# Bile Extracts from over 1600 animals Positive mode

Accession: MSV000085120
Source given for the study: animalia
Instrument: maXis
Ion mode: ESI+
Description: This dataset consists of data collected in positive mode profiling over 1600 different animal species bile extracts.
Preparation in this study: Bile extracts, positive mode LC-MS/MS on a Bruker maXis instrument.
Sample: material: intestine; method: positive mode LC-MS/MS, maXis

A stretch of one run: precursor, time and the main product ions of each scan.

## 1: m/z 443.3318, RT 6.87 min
top, 70-100%:
443.3319
low, 0-10%:
441.3282	371.1755	327.0789	277.1406	243.0957	204.0903	177.1250	166.0890	165.0815	135.1177

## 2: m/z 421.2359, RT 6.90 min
top, 70-100%:
421.2385
mid, 10-30%:
251.1107	225.0931	219.1329	217.1174
low, 0-10%:
419.3126	295.2108	265.1299	243.1027	235.1163	235.0882	225.0672	218.1235	217.0897

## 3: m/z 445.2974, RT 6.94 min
top, 70-100%:
443.3343	169.1046	149.1312
high, 30-70%:
135.1136
mid, 10-30%:
211.1182	183.1193	181.1022	177.1235	170.1049	143.0706	136.1214	135.0795	107.0824	101.0552

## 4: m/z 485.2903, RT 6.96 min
top, 70-100%:
485.2888
mid, 10-30%:
315.1562
low, 0-10%:
350.1584	316.1463	315.0865	289.0526	286.2224	281.1729	281.1244	265.1751	213.0807	147.1194	145.1079	108.0164

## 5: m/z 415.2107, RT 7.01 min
top, 70-100%:
415.2108
low, 0-10%:
413.2998	413.2077	310.1505	247.0165	211.1160	184.0691	177.1282	177.0999	150.1340	149.1229	121.0632	107.0468	97.0675

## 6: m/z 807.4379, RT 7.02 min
top, 70-100%:
415.2103
mid, 10-30%:
416.2150	184.0724
low, 0-10%:
417.2112	413.2296

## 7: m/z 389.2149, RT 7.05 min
top, 70-100%:
143.0871
mid, 10-30%:
219.0872	153.1251	136.1186	135.1105	109.0985	107.0835	97.0628
low, 0-10%:
177.0804	171.1337	157.0942	144.0881	115.0551	95.0822

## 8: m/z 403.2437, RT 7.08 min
top, 70-100%:
403.2437
mid, 10-30%:
343.1804
low, 0-10%:
401.2176	344.1876	317.0869	277.1048	241.1186	225.1541	157.1040	149.0225	127.1091	124.9939	123.0629	121.0936

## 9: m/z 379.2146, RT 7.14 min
top, 70-100%:
210.1270
high, 30-70%:
379.2155	287.1491
mid, 10-30%:
303.1225	149.0209
low, 0-10%:
377.3019	304.1335	288.1620	253.0162	239.0095	211.1266	210.0784	184.0630	134.0971

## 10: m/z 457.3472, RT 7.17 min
top, 70-100%:
457.3410
low, 0-10%:
455.2768	417.3214	385.1053	219.0373	215.0721	199.1295	193.1005	190.0946	161.1402	153.0942	139.0741	137.1366	135.1173

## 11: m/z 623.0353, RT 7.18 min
top, 70-100%:
623.0342	540.0040
high, 30-70%:
477.9899
mid, 10-30%:
558.0142	475.9948	455.9912	413.9747	393.9695	343.1932
low, 0-10%:
541.0055	415.9705	331.9518	291.9382	165.0901

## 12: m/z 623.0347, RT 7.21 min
top, 70-100%:
623.0321	540.0049
high, 30-70%:
558.0173	477.9875
mid, 10-30%:
541.0031	475.9933	457.9826	455.9809	415.9665	413.9781	393.9718	351.9571	331.9585
low, 0-10%:
373.9621

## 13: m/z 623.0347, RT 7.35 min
top, 70-100%:
623.0340	540.0048
high, 30-70%:
477.9846
mid, 10-30%:
558.0174	541.0060	475.9927	455.9894	455.3113	415.9772	413.9727	393.9697	351.9593
low, 0-10%:
457.9808	289.9372

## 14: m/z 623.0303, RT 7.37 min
top, 70-100%:
623.0314	540.0065
high, 30-70%:
558.0137	477.9886
mid, 10-30%:
541.0131	475.9858	455.9826	455.3127	415.9716	413.9792	393.9660	331.9490	289.9433
low, 0-10%:
457.9846

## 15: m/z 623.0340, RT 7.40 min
top, 70-100%:
623.0316	540.0071
high, 30-70%:
477.9861
mid, 10-30%:
558.0144	541.0148	475.9855	455.9801	415.9674	413.9747	393.9690
low, 0-10%:
351.9595	331.9504	290.9206	289.9410

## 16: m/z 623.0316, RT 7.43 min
top, 70-100%:
623.0305	540.0056
high, 30-70%:
477.9863
mid, 10-30%:
558.0232	541.0045	475.9906	455.9871	415.9731	393.9673	351.9614	331.9529
low, 0-10%:
477.9032	413.9773	353.9602

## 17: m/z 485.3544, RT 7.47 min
top, 70-100%:
485.3579
low, 0-10%:
483.4788	483.3126	483.2554	467.3245	413.3221	291.0558	229.1165	173.0774	167.0543	145.9934	123.0802	119.0135	111.0649

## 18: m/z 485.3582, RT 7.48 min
top, 70-100%:
485.3608
low, 0-10%:
483.3104	415.3010	412.1526	283.2459	258.0670	222.1328	193.1197	185.0683	105.0717

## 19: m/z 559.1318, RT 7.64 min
top, 70-100%:
559.1298
low, 0-10%:
383.3325	357.0533	339.1808	313.0540	303.0282	299.0542	295.1272	241.1204	241.0823	227.1375	226.0510	223.0662	172.1067

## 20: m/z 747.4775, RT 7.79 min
top, 70-100%:
385.2315	184.0723
mid, 10-30%:
386.2296	200.9493
low, 0-10%:
747.4796	745.4772	745.4232	426.2488	387.2463	287.1187	287.0419	213.0560	185.0706	124.9993

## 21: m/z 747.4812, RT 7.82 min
top, 70-100%:
385.2339	184.0714
mid, 10-30%:
386.2350	363.2484
low, 0-10%:
747.4858	745.4934	405.3078	403.2633	387.2454	384.2982	287.1216	213.0814	200.9497	185.0729

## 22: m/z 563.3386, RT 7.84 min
top, 70-100%:
225.0902
high, 30-70%:
243.0992	191.1011
mid, 10-30%:
226.0923	215.0945
low, 0-10%:
561.3944	497.1919	227.0908	225.0115	215.1798	192.1025	167.1092	149.0899	105.0758

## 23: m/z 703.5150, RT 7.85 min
top, 70-100%:
363.2456
high, 30-70%:
184.0701
mid, 10-30%:
364.2278	251.1257
low, 0-10%:
701.3130	497.1730	385.2455	365.2442	361.2999	309.1128	269.1519	226.9508	215.0965	173.1291

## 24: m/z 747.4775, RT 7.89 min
top, 70-100%:
385.2341	184.0716
mid, 10-30%:
386.2382	200.9512
low, 0-10%:
745.4550	387.2910	387.2409	385.3122	385.1414	383.2839	363.2564	287.1270	226.9482	185.0733

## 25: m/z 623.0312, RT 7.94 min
top, 70-100%:
623.0314	540.0025
high, 30-70%:
558.0172	477.9883	393.9694
mid, 10-30%:
541.0140	478.9820	475.9863	455.9818	415.9772	413.9861	351.9597	331.9554
low, 0-10%:
289.9438

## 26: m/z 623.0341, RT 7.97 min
top, 70-100%:
623.0286	540.0041
high, 30-70%:
558.0150	477.9885	475.9920
mid, 10-30%:
541.0148	455.9809	415.9655	413.9727	393.9667	331.9505	329.9608
low, 0-10%:
621.4091	353.9539

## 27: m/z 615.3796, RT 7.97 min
top, 70-100%:
199.0203
high, 30-70%:
329.2483
mid, 10-30%:
613.4431	225.0940	217.1198	217.0314	162.9891
low, 0-10%:
613.4047	439.3643	439.2903	330.2340	307.1640	243.1351	213.0869

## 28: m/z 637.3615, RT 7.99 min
top, 70-100%:
329.2338
high, 30-70%:
635.3849	220.9988
mid, 10-30%:
635.3247	356.1032	330.2466	330.2235	240.1111	237.1385	205.0112	160.9870	158.9605	148.9789	132.9800

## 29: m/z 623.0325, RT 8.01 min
top, 70-100%:
623.0300	540.0038
high, 30-70%:
477.9884
mid, 10-30%:
558.0150	541.0141	475.9866	455.9812	415.9761	413.9706	393.9690	351.9653	331.9559	329.9597	289.9398

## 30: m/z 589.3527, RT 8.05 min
top, 70-100%:
217.1162
high, 30-70%:
225.0913
mid, 10-30%:
251.0915	243.1049	218.1270	217.0728
low, 0-10%:
587.3756	419.2095	247.0322	226.1041	215.1018	191.0929	147.1218	135.0791

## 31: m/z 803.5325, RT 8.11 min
top, 70-100%:
413.2625	184.0714
mid, 10-30%:
414.2679	226.9469	185.0782	146.9782
low, 0-10%:
748.5621	624.5796	464.9634	441.3204	413.1933	301.1431	270.9690	165.0886

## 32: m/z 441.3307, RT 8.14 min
top, 70-100%:
441.3326
low, 0-10%:
439.4074	439.3033	295.1503	184.2120

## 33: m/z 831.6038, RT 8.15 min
top, 70-100%:
413.2609	184.0729
mid, 10-30%:
776.5973	441.3297	414.2719	226.9527
low, 0-10%:
652.6068	652.5687	652.5263	442.3285	415.2814	413.1833	393.2896	301.1313

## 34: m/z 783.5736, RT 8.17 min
top, 70-100%:
393.2944
high, 30-70%:
413.2627
mid, 10-30%:
414.2675	394.2980	184.0716
low, 0-10%:
395.3012	301.1384	281.1716

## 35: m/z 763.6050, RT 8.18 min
top, 70-100%:
184.0727
high, 30-70%:
393.2893
mid, 10-30%:
413.2669	413.2465	394.3054	377.2922	376.3114	375.3145	226.9488	185.0749
low, 0-10%:
761.4922	414.2491	393.1911	148.0027

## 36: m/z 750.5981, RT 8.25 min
top, 70-100%:
413.2637
mid, 10-30%:
414.2658	301.1411
low, 0-10%:
454.2933	415.2680	184.0715

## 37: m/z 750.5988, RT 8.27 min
top, 70-100%:
413.2624
mid, 10-30%:
414.2659	301.1394
low, 0-10%:
415.2685	360.3170	189.0107	184.0703

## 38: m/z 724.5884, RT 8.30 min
top, 70-100%:
413.2626
high, 30-70%:
184.0709
mid, 10-30%:
414.2694	301.1448
low, 0-10%:
722.4932	557.2538	415.2675	414.2180	413.1539	385.2518	335.1235	323.1317	189.0184	185.0776

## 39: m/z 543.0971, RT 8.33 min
top, 70-100%:
543.0989
mid, 10-30%:
311.3001	256.2589	200.9529
low, 0-10%:
541.3605	540.3532	309.1452	294.8885	283.2612	233.1420	226.9518	226.8698	171.0233	135.0042

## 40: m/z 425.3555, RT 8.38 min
top, 70-100%:
425.3566
low, 0-10%:
423.3022	242.8465	204.1688	186.0870	184.8892	107.0812

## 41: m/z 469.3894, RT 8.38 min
top, 70-100%:
469.3886
mid, 10-30%:
467.3199	200.9471
low, 0-10%:
467.3806	466.3662	428.2704	317.1591

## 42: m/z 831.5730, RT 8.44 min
top, 70-100%:
441.2934	413.2634
high, 30-70%:
442.2982	184.0704
mid, 10-30%:
776.5944	652.5981	414.2640	226.9420
low, 0-10%:
443.3099	441.2114	415.2776	336.9212	216.9114	146.9788

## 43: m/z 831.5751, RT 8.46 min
top, 70-100%:
441.2942	413.2620
high, 30-70%:
414.2670	184.0725
mid, 10-30%:
776.5886	652.6050	442.2987	301.1386	146.9792
low, 0-10%:
442.2356	417.3747	415.2751	226.9459	216.9251

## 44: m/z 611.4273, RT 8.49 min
top, 70-100%:
611.4312	200.9528
mid, 10-30%:
423.3240	336.9208	211.0921
low, 0-10%:
609.4720	483.2484	252.8726	241.1200	226.9487	195.0982	193.0927	137.0894	134.9833

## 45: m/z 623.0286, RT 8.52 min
top, 70-100%:
540.0068
high, 30-70%:
623.0302	558.0131	477.9895
mid, 10-30%:
621.4270	541.0114	475.9971	475.9633	455.9780	415.9702	413.9825	393.9831	331.9495	125.9870

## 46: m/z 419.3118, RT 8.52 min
top, 70-100%:
149.0210
mid, 10-30%:
417.3644
low, 0-10%:
417.4260	417.2563	321.1466	216.9252	167.0446	165.0939	150.0227	107.0827

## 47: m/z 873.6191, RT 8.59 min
top, 70-100%:
455.3073	441.2945
high, 30-70%:
456.3148
mid, 10-30%:
442.2945	315.1557	226.9506	200.9538
low, 0-10%:
459.3752	453.3503	453.3232	447.3808	443.3158	443.2925	301.1346

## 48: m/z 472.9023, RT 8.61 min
top, 70-100%:
200.9495
high, 30-70%:
471.3423
low, 0-10%:
470.3762	435.3230	402.3556	301.2236	270.9926	135.0887	134.9997	95.0859

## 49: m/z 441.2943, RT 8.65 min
top, 70-100%:
441.2931
low, 0-10%:
439.3608	343.1947	315.1429	315.0988	287.1214	271.2209	266.2229	215.1001	189.0138

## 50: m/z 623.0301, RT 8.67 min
top, 70-100%:
623.0321	540.0095
high, 30-70%:
477.9875
mid, 10-30%:
621.4642	621.3933	558.0220	541.0032	475.9935	455.9840	415.9852	413.9688	393.9682	331.9478	200.9506

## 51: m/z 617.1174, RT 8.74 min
top, 70-100%:
617.1213
low, 0-10%:
615.3964	357.0878	356.0634	317.2097	301.0631	300.0585	299.0427	225.0464	224.0644	223.1050	223.0606	218.9174	216.9189

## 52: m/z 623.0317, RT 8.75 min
top, 70-100%:
623.0357	620.1173	540.0033
high, 30-70%:
621.1121	558.0107	477.9910	475.9918	393.9725
mid, 10-30%:
455.9934	415.9729	413.9760	331.9545	226.9540	216.9205

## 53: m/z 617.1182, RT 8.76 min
top, 70-100%:
617.1185
low, 0-10%:
615.6010	615.4968	615.4102	614.4480	539.9895	357.0609	301.0598	299.0650	285.9995	227.0543	225.0471	135.0057	119.0884

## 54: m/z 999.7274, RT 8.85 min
top, 70-100%:
553.3867
high, 30-70%:
554.3892	313.1782
mid, 10-30%:
555.3886	314.1833
low, 0-10%:
315.1737	263.1968

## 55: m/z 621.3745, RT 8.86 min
top, 70-100%:
313.1802
high, 30-70%:
553.3903
mid, 10-30%:
554.3950	540.0098	314.1808
low, 0-10%:
558.0172	555.3738	477.9823	475.9932	455.9657	393.9661	315.1726	289.9404	263.2024

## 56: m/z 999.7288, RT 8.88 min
top, 70-100%:
553.3865
high, 30-70%:
554.3908	313.1781
mid, 10-30%:
314.1819
low, 0-10%:
555.3879	315.1761	263.1939

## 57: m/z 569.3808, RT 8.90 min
top, 70-100%:
569.3807
high, 30-70%:
226.9512
mid, 10-30%:
158.9607
low, 0-10%:
567.4388	403.1673	401.2213	401.1942	329.1636	284.2946	283.2548	226.8790	184.8897	159.9654	149.1290

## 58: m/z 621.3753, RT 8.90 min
top, 70-100%:
540.0046	313.1783
high, 30-70%:
553.3865	477.9871	393.9720
mid, 10-30%:
619.4701	558.0070	554.3967	541.0081	455.9754	331.9530	314.1887	313.1332	216.9234

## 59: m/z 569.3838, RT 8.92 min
top, 70-100%:
569.3840
high, 30-70%:
226.9510
mid, 10-30%:
158.9635
low, 0-10%:
567.4078	567.3613	566.3710	401.2055	311.2804	252.8750	229.0817	227.9560	200.9517	184.8842	158.9154

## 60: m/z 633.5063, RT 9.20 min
top, 70-100%:
633.4986	631.4857	226.9492	158.9622
mid, 10-30%:
631.1553	313.2755
low, 0-10%:
631.5768	631.3426	585.4973	377.2708	319.2172	291.2341	228.9549	200.9460

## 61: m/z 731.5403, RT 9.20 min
top, 70-100%:
731.5390
high, 30-70%:
729.5351	729.4813
mid, 10-30%:
559.4449	502.3040	461.3144	363.2109	226.9501
low, 0-10%:
587.4072	475.3102	293.2026	291.1806	266.1768	200.9519

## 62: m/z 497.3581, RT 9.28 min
top, 70-100%:
158.9629
high, 30-70%:
497.3607	226.9515
mid, 10-30%:
343.1794
low, 0-10%:
495.3212	291.8969	189.0135	170.0430	158.9376	134.9987

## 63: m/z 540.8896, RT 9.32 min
top, 70-100%:
200.9502
mid, 10-30%:
497.3573	336.9216
low, 0-10%:
539.3226	538.4908	497.4101	343.1806	312.2957	311.2892	270.9790	256.2581	226.9463	208.9633	134.9950

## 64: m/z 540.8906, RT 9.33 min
top, 70-100%:
200.9539
mid, 10-30%:
497.3766	311.2997	283.2594	135.0005
low, 0-10%:
538.4006	497.3327	336.9295	284.2770	256.2161	226.9396	200.9210	158.9532	133.9818

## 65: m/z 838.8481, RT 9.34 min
top, 70-100%:
226.9530
mid, 10-30%:
430.9150	362.9169
low, 0-10%:
835.6769	778.6228	504.2772	498.8949	498.3580	368.8865	294.9469	226.8948	200.9537	158.9405	146.9800

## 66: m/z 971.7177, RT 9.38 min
top, 70-100%:
497.3571
high, 30-70%:
498.3540	226.9486
mid, 10-30%:
499.3826	430.9167	362.9305
low, 0-10%:
971.7064	498.8936	498.8662	394.8968	362.8961	216.9293	200.9526	158.9576

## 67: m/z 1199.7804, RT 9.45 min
top, 70-100%:
1199.7777
low, 0-10%:
1197.7644	1197.6274	1184.0781	760.8349	598.8546	556.8574	498.4609	488.8728	430.9120	378.9007	352.8573	226.9524	200.9498

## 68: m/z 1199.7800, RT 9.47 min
top, 70-100%:
1199.7834
low, 0-10%:
1197.7833	930.3236	829.7142	733.4055	584.9215	550.1780	465.2287	455.9174	420.9087	362.9337	352.9090	226.9489

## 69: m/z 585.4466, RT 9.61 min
top, 70-100%:
585.4421
mid, 10-30%:
529.3851	226.9488	200.9457
low, 0-10%:
583.4719	583.4277	531.3885	350.9840	327.2095	247.0999	244.9839	216.9193	176.0676	158.9598

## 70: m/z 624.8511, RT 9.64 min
top, 70-100%:
622.0295
mid, 10-30%:
623.0370	540.0127	226.9503	216.9233	158.9639
low, 0-10%:
621.9010	558.0309	477.9758	455.9835	415.9859	413.9827	333.9446	200.9362

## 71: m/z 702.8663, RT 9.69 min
top, 70-100%:
226.9499
high, 30-70%:
158.9637
low, 0-10%:
700.6027	646.3577	430.9156	362.9254	362.8811	294.9369	244.9600	227.9426	226.8828	216.9283	197.0768	95.0907

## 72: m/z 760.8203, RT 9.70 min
top, 70-100%:
226.9522
high, 30-70%:
216.9254
mid, 10-30%:
362.9276	352.8940	218.9216	200.9515	158.9621
low, 0-10%:
758.5826	757.5621	420.8837	351.0836	294.9400	227.9521	184.0700

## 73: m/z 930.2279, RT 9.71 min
top, 70-100%:
930.2274
high, 30-70%:
226.9506
mid, 10-30%:
362.9283	352.8842	226.9214	200.9507	158.9658
low, 0-10%:
928.6860	866.7018	659.5338	357.0582	293.2083	275.1891	216.9141

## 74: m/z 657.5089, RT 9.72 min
top, 70-100%:
657.5046
mid, 10-30%:
226.9531
low, 0-10%:
655.5508	654.5521	654.5151	587.3921	528.4095	455.3927	336.9270	217.0791	216.9242	202.9919	200.9480	158.9586

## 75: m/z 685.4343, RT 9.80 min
top, 70-100%:
685.4344

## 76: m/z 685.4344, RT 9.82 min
top, 70-100%:
685.4340

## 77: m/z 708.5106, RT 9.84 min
top, 70-100%:
495.2674
high, 30-70%:
607.3915	551.3271
mid, 10-30%:
706.5170	705.5418	664.4529	663.4503	608.3796	552.3338	496.2749	439.1977	226.9519	200.9496
low, 0-10%:
523.4863

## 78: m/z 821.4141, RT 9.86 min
top, 70-100%:
686.4381	685.4387
mid, 10-30%:
819.6137	753.5220	687.4296	639.6189	226.9524	158.9608
low, 0-10%:
821.4066	726.4596	685.2818	551.4243	216.9111	200.9547

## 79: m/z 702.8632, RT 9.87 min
top, 70-100%:
226.9501
mid, 10-30%:
362.9285	158.9607
low, 0-10%:
699.5980	433.3496	430.8903	294.9214	227.9545	218.9311	216.9141	192.9191	162.0514	160.9695	158.9314

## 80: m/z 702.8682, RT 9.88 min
top, 70-100%:
226.9490
high, 30-70%:
158.9616
mid, 10-30%:
362.9322
low, 0-10%:
587.4527	430.9199	362.8997	300.0747	294.9377	239.1087	227.9529	200.9491	165.1584	160.9745	158.9194

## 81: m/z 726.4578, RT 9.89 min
top, 70-100%:
685.4340
high, 30-70%:
686.4376
mid, 10-30%:
687.4431

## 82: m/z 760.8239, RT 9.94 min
top, 70-100%:
226.9508
high, 30-70%:
216.9215
mid, 10-30%:
336.9124	294.9333	218.9161	200.9459	158.9583	101.0725
low, 0-10%:
757.6223	757.5363	284.9143	223.0668	216.8773	211.0518

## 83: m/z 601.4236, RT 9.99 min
top, 70-100%:
233.0762
mid, 10-30%:
601.4153	200.9535	158.9630
low, 0-10%:
599.5329	599.4741	234.0829	233.0271	229.1868	226.9508	215.0694	161.1320	147.1124	111.1142

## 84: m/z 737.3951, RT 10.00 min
top, 70-100%:
233.0751
high, 30-70%:
601.4066	226.9520
mid, 10-30%:
602.4252	270.9721	200.9505	158.9617
low, 0-10%:
735.5809	733.4677	603.4229	602.3672	369.3669	234.0741	147.1157

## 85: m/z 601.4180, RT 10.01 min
top, 70-100%:
233.0752
mid, 10-30%:
601.4195	234.0780	226.9507	200.9516	158.9644
low, 0-10%:
599.5345	233.0278	175.1465	161.1276	147.0997	135.1245	134.1078	109.1048

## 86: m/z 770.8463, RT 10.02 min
top, 70-100%:
226.9503
mid, 10-30%:
362.9245	158.9617
low, 0-10%:
767.5724	430.9056	410.7036	299.0734	298.9446	294.9413	265.0980	227.9617	226.8999	200.9458	192.8896

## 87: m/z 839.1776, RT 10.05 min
top, 70-100%:
839.1758
high, 30-70%:
226.9498
mid, 10-30%:
362.9188
low, 0-10%:
498.8827	430.9132	360.0336	357.0716	355.0672	299.0624	294.9391	285.0142	227.9508	226.8937	158.9630

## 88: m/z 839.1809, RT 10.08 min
top, 70-100%:
226.9508
high, 30-70%:
839.1787
mid, 10-30%:
430.9091	362.9250
low, 0-10%:
652.5943	498.8809	362.8561	359.0858	357.0627	294.9339	227.9533	216.9011	200.9490	158.9666

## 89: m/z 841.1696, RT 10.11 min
top, 70-100%:
226.9503
high, 30-70%:
839.1665
mid, 10-30%:
841.1749	430.9127	362.9232
low, 0-10%:
839.6638	571.4454	498.9081	430.8250	336.9312	294.9276	227.9504	200.9514	158.9577

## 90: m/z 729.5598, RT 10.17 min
top, 70-100%:
685.4347
high, 30-70%:
729.5646	686.4279
mid, 10-30%:
726.5636	687.4434	687.4028	226.9553	218.9195	158.9658
low, 0-10%:
725.5535	688.4750	244.9709	225.1037	107.9657

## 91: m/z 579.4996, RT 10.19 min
top, 70-100%:
579.4916
mid, 10-30%:
210.1102
low, 0-10%:
577.4944	577.3058	241.1346	211.1060	200.9461	175.0262	140.9786
